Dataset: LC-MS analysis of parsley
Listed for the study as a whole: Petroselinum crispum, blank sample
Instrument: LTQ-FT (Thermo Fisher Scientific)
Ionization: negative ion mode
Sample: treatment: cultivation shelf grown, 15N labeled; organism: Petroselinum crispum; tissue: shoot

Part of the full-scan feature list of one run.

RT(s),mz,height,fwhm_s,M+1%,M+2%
2169,834.3120,3.0e4,20,-,-
2169,741.1887,2.8e4,11,-,-
2169,845.2730,2.2e4,17,43,73
2169,793.2207,2.1e4,15,-,-
2170,685.1985,5.0e4,15,24,-
2170,763.3038,2.8e4,18,49,-
2170,743.1681,2.3e4,18,33,-
2172,630.1700,4.5e4,17,56,-
2172,965.2588,3.5e4,18,47,-
2172,614.1717,2.5e4,37,-,-
2172,1261.3517,2.4e4,15,83,-
2172,552.7551,2.1e4,37,-,-
2174,769.2562,8.4e4,15,43,-
2174,655.1514,8.0e4,18,27,-
2174,619.2245,6.9e4,18,34,-
2174,823.2518,5.3e4,13,40,-
2174,793.7217,2.6e4,11,-,-
2174,1107.3059,2.5e4,10,43,-
2174,563.2347,2.3e4,34,38,-
2174,614.1875,2.3e4,11,-,-
2174,690.9422,2.3e4,22,-,-
2175,453.1614,6.5e4,26,15,-
2175,927.3724,5.9e4,13,40,19
2175,651.1742,2.9e4,30,-,-
2175,483.1995,2.4e4,36,-,-
2178,617.2300,6.1e4,29,26,-
2178,885.2884,3.4e4,13,44,-
2178,777.3401,3.3e4,21,36,-
2178,293.1240,2.7e4,20,-,-
2180,521.1513,3.7e4,13,16,-
2180,509.2239,2.4e4,15,-,-
2180,871.4182,2.3e4,15,43,-
2182,433.2080,9.7e4,15,21,-
2182,981.4038,7.3e4,11,38,12
2182,326.0961,3.4e4,7,-,-
2182,681.2608,2.2e4,15,42,-
2183,813.2717,2.1e4,14,45,-
2185,971.3881,2.4e4,14,50,-
2185,451.2184,2.2e4,14,-,-
2189,391.1609,2.7e4,62,-,-
2189,361.1503,2.4e4,22,19,-
2190,533.1771,8.6e4,13,20,-
2192,1127.3375,4.3e4,12,60,16
2192,1123.3740,2.6e4,15,-,-
2192,985.3678,2.3e4,11,55,-
2192,929.3514,2.3e4,13,53,-
2192,631.2092,2.1e4,16,20,-
2194,1137.3539,4.4e4,12,47,19
2194,605.1726,2.3e4,13,-,-
2194,607.2609,2.2e4,31,32,-
2196,533.1511,4.1e4,13,-,-
2196,539.2345,3.8e4,13,24,-
2198,525.2191,6.6e4,13,26,-
2198,773.1781,5.9e4,19,37,10
2198,397.2078,3.3e4,15,17,-
2198,527.2348,2.9e4,24,29,-
2200,425.1664,7.7e4,15,18,-
2200,563.1617,7.5e4,20,20,-
2200,1279.3238,7.3e4,13,70,29
2200,1071.3214,5.4e4,15,47,-
2200,517.1563,4.6e4,33,25,-
2200,433.1716,3.2e4,26,22,-
2200,1147.3758,2.6e4,15,67,19
2200,561.1825,2.5e4,11,26,-
2202,993.2527,7.5e4,13,50,17
2202,857.1999,2.9e4,16,44,-
2202,485.2241,2.4e4,20,-,-
2204,1233.3186,5.0e4,12,62,20
2204,487.1094,2.1e4,32,-,-
2205,532.1754,2.8e4,27,-,-
2207,431.1560,8.4e4,30,19,-
2207,785.2508,3.3e4,12,40,-
2207,885.2668,3.1e4,21,47,-
2207,731.2613,2.4e4,20,34,-
2207,963.3355,2.2e4,18,35,-
2209,577.1776,1.1e5,25,22,5
2209,771.1985,5.1e4,16,41,14
2209,351.1659,3.6e4,17,19,-
2209,893.3660,3.5e4,20,39,-
2209,948.2498,2.9e4,19,-,-
2209,377.1815,2.3e4,30,20,-
2211,1025.3149,2.2e4,15,53,-
2213,1125.3320,2.8e4,13,56,-
2213,665.1934,2.5e4,22,-,-
2214,1187.3117,8.9e4,11,52,24
2214,727.1719,5.3e4,15,34,-
2214,1055.3635,2.4e4,15,45,21
2217,603.1929,8.3e4,23,26,9
2217,379.1610,7.1e4,26,21,-
2217,947.2462,6.2e4,21,-,-
2217,497.2239,5.5e4,23,-,-
2217,399.0931,3.8e4,21,-,-
2217,609.2036,2.3e4,26,-,-
2217,579.2659,2.1e4,14,35,-
2219,457.1926,7.1e4,16,22,-
2221,507.2002,2.7e4,40,24,-
2221,1139.2916,2.6e4,14,66,-
2223,815.2975,7.1e4,28,43,-
2223,471.1507,6.2e4,14,27,-
2223,707.1829,3.0e4,28,38,-
2223,437.2028,2.2e4,27,24,-
2226,405.0496,3.4e4,17,19,-
2226,435.1872,2.8e4,21,-,-
2226,587.1255,2.6e4,15,29,-
2228,595.2242,3.8e4,30,27,-
2230,755.1828,6.0e4,15,38,13
2232,579.2294,3.3e4,19,37,-
2232,447.1407,2.5e4,18,-,-
2232,897.3970,2.2e4,17,40,-
2234,909.3619,3.9e4,20,55,-
2234,885.3590,3.4e4,16,40,-
2234,519.1721,2.7e4,19,30,-
2234,531.1122,2.5e4,20,-,-
2236,464.1410,5.5e4,20,20,-
2236,804.2392,3.3e4,16,39,-
2236,835.3245,2.5e4,18,51,-
2236,907.3456,2.5e4,20,65,-
2236,402.0865,2.2e4,26,-,-
2236,731.2609,2.1e4,20,32,-
2238,437.1219,5.8e4,18,18,45
2238,269.1031,4.3e4,18,18,-
2238,856.2091,3.2e4,13,40,-
2238,899.3769,2.9e4,18,-,-
2238,465.1381,2.6e4,20,-,-
2240,877.2976,1.2e5,18,47,16
2240,817.3135,1.0e5,18,43,11
2240,747.2353,9.1e4,22,36,12
2240,907.3098,3.2e4,10,47,-
2240,967.4038,2.9e4,18,51,-
2240,447.1410,2.7e4,12,-,-
2240,725.2137,2.3e4,16,-,-
2242,737.2867,1.1e5,15,31,5
2242,519.2448,8.8e4,16,25,-
2242,789.3190,7.3e4,42,41,-
2242,757.2537,6.7e4,23,42,12
2242,427.1820,3.7e4,15,-,-
2245,687.1961,3.4e4,19,-,-
2245,653.2657,3.1e4,20,39,-
2246,845.3453,8.9e4,11,43,-
2246,861.3035,6.3e4,11,41,-
2246,553.2248,2.2e4,14,-,-
2248,433.2080,5.3e4,27,21,-
2248,787.3030,5.2e4,15,39,-
2248,661.2920,3.0e4,15,-,-
2249,509.1512,4.8e4,13,22,-
2249,661.2347,3.5e4,14,31,-
2249,801.2458,2.1e4,15,38,-
2251,475.1457,1.1e5,15,24,-
2251,681.1985,4.4e4,13,29,-
2251,613.2347,2.8e4,21,-,-
2251,423.1590,2.4e4,17,20,-
2253,355.0987,8.7e4,18,19,-
2253,1097.3009,6.0e4,15,50,13
2253,335.1347,5.8e4,18,14,-
2255,799.2096,4.9e4,13,42,-
2255,873.3360,3.5e4,13,61,-
2257,1051.2549,7.9e4,11,52,17
2257,463.2186,6.3e4,20,21,-
2257,1031.2898,3.6e4,15,46,-
2257,579.2658,3.6e4,13,30,-
2257,819.3246,2.8e4,11,41,-
2257,795.3247,2.5e4,12,-,-
2257,977.3891,2.2e4,12,62,-
2257,597.2402,2.1e4,21,-,-
2259,459.1508,9.2e4,24,31,-
2259,652.1601,8.1e4,18,-,-
2259,1159.3747,7.7e4,15,62,22
2259,361.0963,7.6e4,20,15,-
2259,879.3328,5.9e4,12,46,-
2259,775.3606,2.9e4,13,50,-
2259,923.3775,2.4e4,13,31,-
2259,953.4242,2.4e4,17,62,-
2259,1057.2530,2.3e4,13,55,-
2261,1213.3847,1.0e5,12,54,20
2261,829.1683,7.4e4,20,32,13
2261,651.2505,4.6e4,15,30,-
2261,1391.3046,3.7e4,18,56,35
2261,1155.3059,3.2e4,15,64,-
2261,853.3720,2.9e4,13,38,-
2261,559.1671,2.8e4,22,28,-
2263,843.3296,1.1e5,17,42,12
2263,899.3779,5.1e4,12,38,-
2263,1043.2255,4.7e4,15,99,-
2263,573.2402,4.5e4,15,-,-
2263,801.3225,4.1e4,10,37,-
2263,1131.3442,3.5e4,18,67,-
2263,489.1040,2.7e4,22,34,-
2263,955.4035,2.4e4,15,51,-
2265,875.4132,5.5e4,11,44,10
2265,1233.3548,4.4e4,15,62,23
2265,915.2602,2.6e4,10,68,-
2265,437.2028,2.3e4,24,-,-
2265,614.1749,2.2e4,45,-,-
2265,690.9467,2.1e4,31,-,-
2267,877.3924,6.8e4,11,43,-
2267,1089.3321,6.0e4,11,51,26
2267,1133.3232,5.2e4,17,55,-
2267,863.2982,4.9e4,24,45,12
2267,761.2873,4.1e4,20,46,-
2267,785.2507,2.3e4,25,-,-
2269,393.1767,7.2e4,17,18,-
2270,719.2762,9.8e4,13,36,8
2270,763.2663,6.1e4,15,34,-
2270,387.1660,3.7e4,20,-,-
2270,625.1776,2.6e4,20,35,-
2270,831.3510,2.2e4,13,36,-
2272,1051.2963,2.6e4,11,41,-
2272,713.3023,2.5e4,11,36,-
2272,1155.3239,2.4e4,9,63,-
2272,655.2608,2.0e4,17,33,-
2276,759.2718,3.0e4,13,35,-
2278,375.1660,9.2e4,32,16,-
2278,501.1616,2.6e4,20,38,-
2278,531.1720,2.4e4,13,26,-
2279,435.1872,5.2e4,37,18,-
2279,495.2082,2.6e4,22,23,-
2281,1051.2597,4.5e4,13,46,13
2281,433.1717,3.1e4,19,-,-
2281,671.2190,2.2e4,24,32,-
2285,1159.3384,3.7e4,13,65,26
2285,503.1772,2.4e4,40,28,-
2287,859.1792,5.2e4,19,47,-
2287,563.1619,2.4e4,21,29,-
2289,1088.2410,9.1e4,15,104,-
2289,725.6578,8.3e4,17,-,-
2289,613.2134,3.1e4,23,46,-
2289,873.3974,2.8e4,15,31,-
2289,614.1885,2.3e4,7,-,-
2291,561.1251,2.7e4,20,-,-
2291,845.0876,2.1e4,29,-,-
2293,1263.3664,8.1e4,13,66,23
2293,725.1367,5.4e4,15,-,-
2293,1089.3324,4.7e4,17,50,-
2293,725.1804,3.0e4,19,-,-
2293,1191.4015,2.5e4,13,-,-
2293,1032.2756,2.3e4,24,30,-
2293,1125.8897,2.3e4,29,-,-
2293,465.2343,2.2e4,12,-,-
2295,614.1617,2.7e4,17,-,-
2295,690.9316,2.6e4,22,-,-
2297,363.1659,7.4e4,24,17,-
2297,759.2535,5.6e4,13,34,-
2297,1223.3919,2.7e4,26,-,-
2297,865.3136,2.1e4,11,49,-
2298,947.2134,8.5e4,15,50,13
2298,221.0490,8.5e4,7,-,-
2298,699.2506,6.1e4,24,37,-
2298,573.2403,4.8e4,20,31,-
2298,1031.2724,3.6e4,22,-,-
2298,825.3398,3.2e4,26,39,-
2298,1053.2752,2.7e4,16,60,-
2298,925.4512,2.3e4,17,-,-
2300,775.3602,5.5e4,16,39,-
2300,803.3920,5.1e4,15,39,-
2300,315.1085,4.2e4,17,-,-
2300,991.2557,3.1e4,11,44,-
2300,607.2610,2.5e4,48,37,-
2301,937.4502,6.0e4,14,47,13
2301,651.1567,3.5e4,24,-,-
2301,585.2225,2.4e4,18,-,-
2301,947.4347,2.1e4,14,37,-
2303,745.3317,6.8e4,16,41,-
2303,483.2084,4.4e4,24,-,-
2303,493.1562,2.5e4,24,-,-
2305,685.2745,5.6e4,14,33,-
2305,565.2502,4.3e4,24,-,-
2305,477.1614,4.3e4,12,22,-
2305,543.1357,2.2e4,24,-,-
2305,799.2308,2.1e4,20,53,-
2307,305.1064,8.2e4,18,15,-
2307,527.1628,4.8e4,15,21,-
2307,827.1885,2.6e4,11,37,-
2309,549.1651,4.1e4,20,30,-
2309,503.1773,3.1e4,29,-,-
2309,449.1090,2.6e4,13,29,-
2312,719.2798,5.4e4,26,31,-
2312,609.2587,3.2e4,15,26,-
2312,379.1610,2.7e4,17,-,-
2312,563.1618,2.6e4,26,-,-
2312,715.3178,2.5e4,13,31,-
2312,591.1931,2.4e4,28,-,-
2314,659.2919,3.9e4,11,38,-
2314,1127.3267,3.7e4,12,63,-
2314,487.0183,2.4e4,17,-,-
2314,563.2346,2.3e4,15,30,-
2314,489.0152,2.3e4,15,-,-
2314,639.1567,2.1e4,13,-,-
2316,443.1052,2.1e4,27,-,-
2318,817.2188,3.2e4,13,32,-
2318,683.2586,2.4e4,29,32,-
2318,739.3031,2.1e4,11,45,-
2320,633.2434,8.1e4,11,25,-
2320,933.2309,3.8e4,13,43,-
2320,845.2144,3.5e4,13,47,-
2320,729.2643,2.3e4,24,-,-
2324,411.1870,1.1e5,13,22,-
2324,499.2033,8.3e4,19,22,-
2324,909.4188,2.5e4,13,39,-
2326,355.1034,4.6e4,14,17,-
2327,607.2430,1.1e5,15,26,-
2327,603.2330,3.2e4,13,22,-
2327,437.1664,2.2e4,19,-,-
2333,879.4076,1.0e5,15,51,12
2333,893.4026,6.1e4,15,54,16
2333,889.3923,3.9e4,17,50,40
2333,421.1634,3.2e4,16,22,49
2333,813.3768,2.4e4,11,-,-
2333,555.2294,2.2e4,21,-,-
2333,1107.3412,2.1e4,11,38,-
2335,691.2999,9.3e4,13,27,-
2335,385.1868,6.4e4,17,-,-
2335,519.2085,6.2e4,17,31,-
2335,487.1457,5.2e4,24,16,-
2335,917.3298,4.5e4,12,42,-
2335,959.4344,3.9e4,16,49,-
2335,448.1825,3.3e4,16,-,-
2335,515.1982,3.2e4,15,22,-
2335,869.3663,2.8e4,16,38,-
2335,913.3197,2.7e4,12,42,-
2335,823.3605,2.4e4,13,41,-
2335,507.2004,2.4e4,19,-,-
2335,687.2897,2.1e4,15,-,-
2337,461.2028,6.0e4,21,27,-
2339,707.3132,8.8e4,16,33,-
2339,1157.3591,7.8e4,14,62,27
2339,1193.3800,5.3e4,20,52,24
2339,1391.3044,2.2e4,12,46,-
2339,614.1656,2.1e4,34,-,-
2341,703.3022,4.4e4,18,34,-
2341,695.6477,2.5e4,10,-,-
2341,499.1458,2.5e4,24,21,-
2341,449.1666,2.3e4,20,-,-
2341,709.1653,2.3e4,20,34,-
2343,829.1681,3.8e4,18,36,-
2343,857.1996,3.3e4,14,46,-
2343,447.0935,2.3e4,16,-,-
2343,1003.3308,2.1e4,10,44,-
2343,783.3293,2.1e4,32,48,-
2345,353.1816,4.1e4,16,19,-
2345,1017.2740,3.8e4,16,53,17
2345,607.2609,2.8e4,22,29,-
2346,811.1937,3.5e4,16,33,-
2349,679.1514,2.4e4,18,35,-
2351,537.2188,4.4e4,12,23,-
2351,631.2449,2.2e4,26,-,-
2353,523.2034,8.4e4,30,27,-
2353,819.3501,4.1e4,18,37,-
2355,541.2501,3.5e4,15,23,-
2357,681.1668,8.1e4,18,30,7
2357,643.2451,4.0e4,18,33,-
2357,1047.2850,2.8e4,15,57,-
2357,727.1729,2.5e4,18,52,-
2359,517.1385,8.5e4,24,23,4
2359,379.1973,4.4e4,12,19,-
2359,563.2344,2.2e4,16,28,-
2361,629.2085,2.3e4,18,34,-
2363,503.1771,7.6e4,20,22,-
2365,547.2397,5.2e4,18,25,-
2367,695.2187,9.9e4,20,29,7
2367,529.1199,4.0e4,26,27,-
2367,337.1505,3.7e4,16,19,-
2367,593.2814,2.8e4,26,26,-
2371,339.0852,2.1e4,28,-,-
2373,499.2397,6.7e4,15,20,-
2375,779.2764,4.6e4,22,41,9
2375,367.1035,2.1e4,29,-,-
2376,417.1403,2.4e4,18,-,-
2376,439.1820,2.2e4,18,-,-
2378,597.2400,5.1e4,17,28,-
2378,879.4077,3.8e4,17,47,14
2378,875.3189,2.3e4,16,47,-
2378,491.0501,2.3e4,16,-,-
2378,509.2122,2.3e4,19,-,-
2378,515.1981,2.2e4,16,24,-
2378,973.4513,2.1e4,12,53,-
2381,835.3245,5.3e4,12,38,-
2381,525.2191,4.6e4,33,26,24
2381,1189.3849,3.7e4,12,55,21
2381,753.2824,2.9e4,16,39,-
2381,1107.3424,2.8e4,14,45,-
2381,1033.4360,2.7e4,12,41,-
2381,503.1406,2.6e4,15,-,-
2383,629.2449,8.3e4,19,31,-
2383,849.3037,5.8e4,10,41,-
2383,961.4496,5.6e4,15,51,15
2383,767.2611,3.7e4,12,37,-
2383,535.2033,2.4e4,32,23,-
2383,843.3872,2.1e4,17,41,-
2385,551.1772,2.1e4,21,-,-
2387,379.1609,6.2e4,19,14,-
2387,341.0877,5.4e4,27,17,-
2387,385.0776,2.6e4,27,-,-
2388,397.1867,3.2e4,17,18,-
2388,883.3083,2.9e4,17,45,-
2388,647.2189,2.6e4,23,37,-
2390,593.2086,2.6e4,37,-,-
2390,535.1666,2.5e4,15,23,-
2390,869.3297,2.3e4,15,46,-
2390,751.2664,2.1e4,19,33,-
2390,371.0983,2.1e4,25,-,-
